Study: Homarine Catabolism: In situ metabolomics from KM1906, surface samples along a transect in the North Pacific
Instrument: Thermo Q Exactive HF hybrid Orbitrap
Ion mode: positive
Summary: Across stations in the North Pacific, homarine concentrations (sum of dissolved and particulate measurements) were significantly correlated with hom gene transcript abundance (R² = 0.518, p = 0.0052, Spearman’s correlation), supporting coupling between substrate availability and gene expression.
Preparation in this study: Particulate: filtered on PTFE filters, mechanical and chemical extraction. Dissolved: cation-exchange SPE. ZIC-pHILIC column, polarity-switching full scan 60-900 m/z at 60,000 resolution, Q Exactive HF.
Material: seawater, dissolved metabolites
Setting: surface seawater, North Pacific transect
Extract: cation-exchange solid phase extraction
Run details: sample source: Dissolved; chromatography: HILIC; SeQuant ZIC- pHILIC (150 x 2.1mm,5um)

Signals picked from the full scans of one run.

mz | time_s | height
68.050 | 212 | 2.2e4
117.102 | 212 | 2.1e4
356.279 | 212 | 2.1e4
121.053 | 213 | 6.3e4
113.060 | 213 | 2.0e4
230.175 | 214 | 1.8e4
162.076 | 215 | 2.6e4
243.207 | 215 | 2.1e4
438.379 | 215 | 1.8e4
121.040 | 216 | 8.6e4
176.001 | 216 | 2.4e4
73.065 | 216 | 2.4e4
225.134 | 216 | 2.1e4
139.075 | 216 | 2.1e4
117.139 | 216 | 2.0e4
709.514 | 216 | 2.0e4
242.056 | 216 | 1.9e4
130.065 | 216 | 1.8e4
99.068 | 217 | 1.1e5
102.055 | 217 | 2.6e4
123.117 | 217 | 2.1e4
104.037 | 217 | 1.7e4
273.976 | 218 | 4.4e4
141.983 | 218 | 2.7e4
180.029 | 219 | 7.1e4
229.061 | 219 | 3.7e4
188.071 | 219 | 2.7e4
253.060 | 219 | 2.5e4
186.185 | 219 | 2.3e4
268.154 | 219 | 1.8e4
89.060 | 219 | 1.8e4
95.019 | 219 | 1.7e4
315.002 | 220 | 4.9e4
207.040 | 220 | 4.7e4
174.074 | 220 | 4.4e4
99.064 | 220 | 3.0e4
246.133 | 220 | 2.9e4
193.134 | 220 | 2.7e4
141.066 | 220 | 2.0e4
126.074 | 220 | 2.0e4
318.300 | 220 | 1.9e4
111.081 | 220 | 1.9e4
173.034 | 220 | 1.7e4
428.275 | 220 | 1.7e4
144.927 | 221 | 2.1e4
177.066 | 222 | 7.6e4
151.096 | 222 | 3.0e4
537.166 | 222 | 2.1e4
521.358 | 222 | 1.8e4
104.107 | 222 | 1.7e4
366.051 | 223 | 1.1e5
411.109 | 223 | 9.4e4
212.074 | 223 | 8.4e4
188.966 | 223 | 7.6e4
192.087 | 223 | 7.2e4
160.097 | 223 | 4.4e4
127.050 | 223 | 3.5e4
281.926 | 223 | 3.4e4
148.039 | 223 | 3.0e4
332.185 | 223 | 2.9e4
230.056 | 223 | 2.8e4
144.081 | 223 | 2.8e4
71.069 | 223 | 2.4e4
124.399 | 223 | 2.3e4
105.070 | 223 | 2.3e4
316.284 | 223 | 2.1e4
120.081 | 223 | 2.1e4
150.066 | 223 | 2.1e4
118.077 | 223 | 1.9e4
123.977 | 223 | 1.6e4
96.056 | 223 | 5.6e4
118.075 | 223 | 4.4e4
85.051 | 223 | 3.8e4
148.112 | 223 | 3.0e4
137.057 | 223 | 2.7e4
125.082 | 223 | 2.5e4
382.130 | 223 | 2.5e4
425.267 | 223 | 1.8e4
302.305 | 223 | 1.6e4
239.128 | 224 | 2.4e4
97.051 | 224 | 2.1e4
228.075 | 224 | 1.8e4
135.066 | 224 | 1.7e4
408.368 | 224 | 1.7e4
207.089 | 225 | 8.9e4
190.964 | 225 | 7.2e4
156.029 | 225 | 5.0e4
117.068 | 225 | 4.3e4
124.112 | 225 | 3.0e4
184.133 | 225 | 2.1e4
140.082 | 225 | 1.9e4
153.077 | 225 | 1.8e4
125.037 | 226 | 9.7e4
118.123 | 226 | 8.7e4
73.065 | 226 | 3.1e4
227.295 | 226 | 3.0e4
371.327 | 226 | 2.7e4
552.871 | 226 | 2.5e4
101.108 | 226 | 2.3e4
117.102 | 226 | 2.3e4
218.211 | 226 | 2.1e4
237.144 | 226 | 2.0e4
218.936 | 226 | 1.9e4
369.135 | 227 | 7.0e4
240.065 | 227 | 5.4e4
84.045 | 227 | 3.8e4
145.097 | 227 | 3.3e4
475.297 | 227 | 2.6e4
129.066 | 227 | 2.3e4
203.081 | 227 | 2.3e4
126.091 | 227 | 2.2e4
189.123 | 227 | 2.1e4
142.004 | 227 | 2.0e4
209.153 | 227 | 2.0e4
149.117 | 227 | 1.8e4
108.045 | 227 | 1.6e4
166.050 | 228 | 1.1e5
226.053 | 228 | 3.8e4
222.112 | 228 | 2.7e4
163.100 | 228 | 2.6e4
493.327 | 228 | 2.3e4
183.168 | 228 | 2.2e4
71.050 | 228 | 2.2e4
230.064 | 228 | 1.8e4
136.039 | 229 | 1.0e5
119.061 | 229 | 7.1e4
286.212 | 229 | 3.0e4
314.147 | 229 | 2.7e4
199.054 | 229 | 2.6e4
83.050 | 229 | 2.2e4
160.133 | 229 | 2.1e4
95.019 | 229 | 2.0e4
304.248 | 229 | 1.8e4
151.112 | 229 | 1.8e4
185.153 | 229 | 1.7e4
100.040 | 229 | 1.7e4
191.045 | 230 | 7.1e4
374.020 | 230 | 4.0e4
159.999 | 230 | 3.9e4
180.065 | 230 | 3.1e4
159.030 | 230 | 2.8e4
128.143 | 230 | 2.5e4
143.107 | 230 | 2.2e4
709.514 | 230 | 2.2e4
150.128 | 230 | 2.1e4
165.139 | 230 | 2.1e4
157.086 | 230 | 2.0e4
182.081 | 230 | 2.0e4
213.093 | 230 | 1.8e4
161.005 | 231 | 6.6e4
115.076 | 231 | 2.3e4
106.065 | 231 | 2.3e4
133.076 | 231 | 1.8e4
86.097 | 232 | 4.5e4
111.067 | 232 | 2.8e4
206.092 | 232 | 2.1e4
117.041 | 232 | 1.9e4
227.299 | 233 | 2.5e4
192.123 | 233 | 1.6e4
182.117 | 234 | 4.6e4
315.300 | 234 | 4.4e4
384.358 | 234 | 3.4e4
181.014 | 234 | 2.2e4
209.102 | 234 | 1.9e4
144.081 | 234 | 1.8e4
79.042 | 235 | 2.4e4
239.149 | 235 | 1.7e4
312.229 | 236 | 2.7e4
179.064 | 236 | 2.4e4
139.075 | 236 | 2.4e4
135.066 | 236 | 2.3e4
243.207 | 236 | 2.0e4
230.065 | 236 | 1.9e4
140.045 | 236 | 1.8e4
304.248 | 236 | 1.6e4
150.077 | 237 | 3.5e4
139.112 | 237 | 1.9e4
141.066 | 237 | 1.8e4
338.056 | 239 | 4.1e4
60.058 | 239 | 2.4e4
150.027 | 239 | 2.3e4
371.327 | 239 | 2.3e4
256.072 | 239 | 2.0e4
399.891 | 239 | 1.9e4
438.379 | 239 | 1.8e4
153.077 | 239 | 1.8e4
383.114 | 240 | 2.2e4
242.045 | 240 | 2.1e4
167.045 | 240 | 2.1e4
89.080 | 241 | 8.9e4
200.128 | 241 | 2.0e4
227.200 | 241 | 1.8e4
101.079 | 241 | 1.7e4
160.023 | 241 | 1.7e4
158.096 | 243 | 2.3e4
183.102 | 243 | 2.2e4
111.081 | 243 | 1.9e4
179.045 | 244 | 1.9e4
198.149 | 244 | 1.8e4
141.113 | 245 | 9.0e4
183.998 | 245 | 2.8e4
218.072 | 245 | 2.7e4
360.180 | 245 | 2.5e4
126.066 | 245 | 1.9e4
234.133 | 245 | 1.8e4
275.175 | 245 | 1.7e4
144.927 | 245 | 1.8e4
115.087 | 246 | 8.0e4
150.085 | 246 | 2.5e4
196.091 | 246 | 2.3e4
206.056 | 246 | 1.8e4
212.033 | 246 | 1.7e4
428.275 | 246 | 1.7e4
167.082 | 246 | 1.7e4
199.049 | 246 | 1.6e4
187.061 | 247 | 5.5e4
232.060 | 247 | 1.9e4
152.034 | 247 | 1.8e4
148.050 | 248 | 3.1e4
105.034 | 248 | 2.1e4
304.942 | 249 | 2.3e4
89.060 | 249 | 1.9e4
273.253 | 250 | 2.0e4
130.050 | 250 | 1.8e4
100.040 | 250 | 1.7e4
170.045 | 251 | 5.5e4
94.029 | 251 | 4.5e4
297.042 | 251 | 2.2e4
218.211 | 251 | 2.1e4
438.379 | 251 | 1.9e4
143.107 | 251 | 1.8e4
334.310 | 251 | 1.8e4
304.248 | 251 | 1.6e4
235.108 | 252 | 5.5e4
382.130 | 252 | 2.0e4
552.871 | 252 | 1.8e4
113.035 | 253 | 2.3e4
126.091 | 253 | 2.2e4
214.061 | 254 | 1.1e5
115.076 | 254 | 1.7e4
141.091 | 255 | 2.0e4
382.877 | 255 | 1.9e4
112.051 | 256 | 5.0e4
243.207 | 256 | 1.8e4
275.277 | 256 | 1.7e4
469.938 | 256 | 1.7e4
214.984 | 258 | 1.6e4
144.081 | 259 | 1.8e4
225.123 | 259 | 1.6e4
173.043 | 259 | 2.4e4
140.054 | 259 | 2.1e4
399.891 | 259 | 1.9e4
136.076 | 259 | 1.7e4
151.112 | 259 | 1.7e4
215.064 | 259 | 1.7e4
143.054 | 260 | 3.7e4
143.107 | 260 | 1.6e4
258.170 | 261 | 2.2e4
201.066 | 261 | 2.1e4
153.066 | 261 | 2.0e4
136.051 | 262 | 1.1e5
135.055 | 262 | 9.9e4
122.060 | 262 | 2.5e4
144.927 | 262 | 2.3e4
180.102 | 262 | 2.2e4
187.069 | 262 | 2.2e4
158.096 | 263 | 1.7e4
112.040 | 264 | 6.1e4
183.149 | 264 | 2.5e4
139.018 | 264 | 2.4e4
160.023 | 264 | 1.7e4
254.056 | 264 | 1.6e4
168.065 | 265 | 3.9e4
150.066 | 265 | 3.3e4
108.045 | 265 | 1.8e4
106.065 | 265 | 1.7e4
198.149 | 266 | 1.6e4
159.067 | 267 | 5.5e4
117.066 | 267 | 3.1e4
478.865 | 267 | 2.5e4
339.088 | 267 | 2.1e4
234.134 | 267 | 2.1e4
359.205 | 267 | 1.9e4
249.185 | 267 | 1.7e4
71.050 | 267 | 1.7e4
208.181 | 267 | 1.7e4
383.153 | 268 | 1.1e5
136.061 | 268 | 2.5e4
179.064 | 268 | 2.4e4
149.117 | 269 | 2.0e4
73.040 | 269 | 1.7e4
139.112 | 270 | 1.8e4
343.154 | 270 | 1.7e4
111.081 | 271 | 1.9e4
135.067 | 272 | 3.4e4
213.113 | 272 | 1.8e4
405.135 | 272 | 3.2e4
84.058 | 272 | 3.1e4
134.118 | 272 | 2.2e4
399.890 | 272 | 2.2e4
200.128 | 272 | 2.1e4
184.038 | 272 | 1.7e4
425.267 | 272 | 1.6e4
140.071 | 273 | 4.0e4
201.074 | 273 | 2.2e4
183.168 | 273 | 2.0e4
101.079 | 273 | 1.8e4
256.072 | 273 | 1.7e4
278.211 | 274 | 2.0e4
113.060 | 274 | 1.8e4
243.207 | 275 | 2.7e4
84.081 | 275 | 2.2e4
130.109 | 275 | 1.8e4
179.064 | 275 | 1.6e4
137.107 | 276 | 2.9e4
194.997 | 276 | 2.1e4
382.877 | 276 | 2.0e4
278.903 | 277 | 2.9e4
339.088 | 277 | 2.2e4
158.096 | 277 | 2.0e4
141.091 | 277 | 2.0e4
330.957 | 278 | 3.5e4
89.060 | 278 | 2.0e4
140.082 | 278 | 2.0e4
180.982 | 278 | 1.6e4
170.118 | 278 | 1.6e4
186.008 | 279 | 3.4e4
208.118 | 279 | 3.0e4
188.005 | 279 | 2.6e4
384.157 | 279 | 2.1e4
113.071 | 279 | 2.1e4
181.014 | 279 | 2.0e4
218.936 | 279 | 2.0e4
60.058 | 279 | 1.9e4
140.011 | 279 | 1.9e4
160.133 | 279 | 1.8e4
371.327 | 279 | 1.7e4
182.118 | 279 | 1.7e4
399.394 | 279 | 1.6e4
264.159 | 279 | 1.6e4
145.040 | 280 | 8.0e4
304.248 | 280 | 2.0e4
104.107 | 280 | 1.9e4
179.045 | 280 | 1.8e4
227.292 | 281 | 2.6e4
68.050 | 281 | 2.3e4
230.064 | 281 | 1.9e4
268.154 | 281 | 1.6e4
273.089 | 282 | 9.7e4
105.045 | 282 | 3.9e4
75.094 | 282 | 2.9e4
178.122 | 282 | 2.9e4
164.047 | 282 | 2.8e4
338.056 | 282 | 2.3e4
65.027 | 282 | 2.3e4
343.154 | 282 | 2.1e4
273.253 | 282 | 1.7e4
96.289 | 283 | 2.0e4
340.348 | 283 | 2.0e4
227.212 | 283 | 1.6e4
198.055 | 283 | 2.9e4
88.095 | 283 | 2.0e4
225.134 | 283 | 1.9e4
189.148 | 283 | 1.9e4
133.063 | 283 | 1.8e4
123.055 | 283 | 1.7e4
420.332 | 284 | 4.3e4
268.104 | 284 | 3.9e4
246.134 | 284 | 2.7e4
360.180 | 284 | 2.3e4
460.269 | 284 | 1.7e4
256.263 | 285 | 5.2e4
97.051 | 285 | 3.8e4
216.095 | 285 | 3.7e4
284.294 | 285 | 2.1e4
147.080 | 285 | 2.1e4
294.206 | 285 | 2.0e4
240.232 | 285 | 1.9e4
437.346 | 285 | 1.7e4
206.056 | 285 | 1.6e4
709.515 | 286 | 2.3e4
183.149 | 286 | 2.1e4
493.327 | 286 | 2.1e4
234.133 | 286 | 1.6e4
144.102 | 286 | 1.6e4
238.061 | 287 | 2.5e4
267.076 | 287 | 2.4e4
401.887 | 287 | 1.9e4
95.037 | 287 | 1.6e4
146.081 | 288 | 8.1e4
208.934 | 288 | 2.2e4
520.355 | 289 | 9.5e4
148.059 | 289 | 2.4e4
288.113 | 289 | 1.8e4
378.905 | 289 | 1.6e4
203.045 | 290 | 6.2e4
319.055 | 290 | 4.7e4
216.020 | 290 | 2.9e4
456.883 | 290 | 2.2e4
140.045 | 290 | 2.2e4
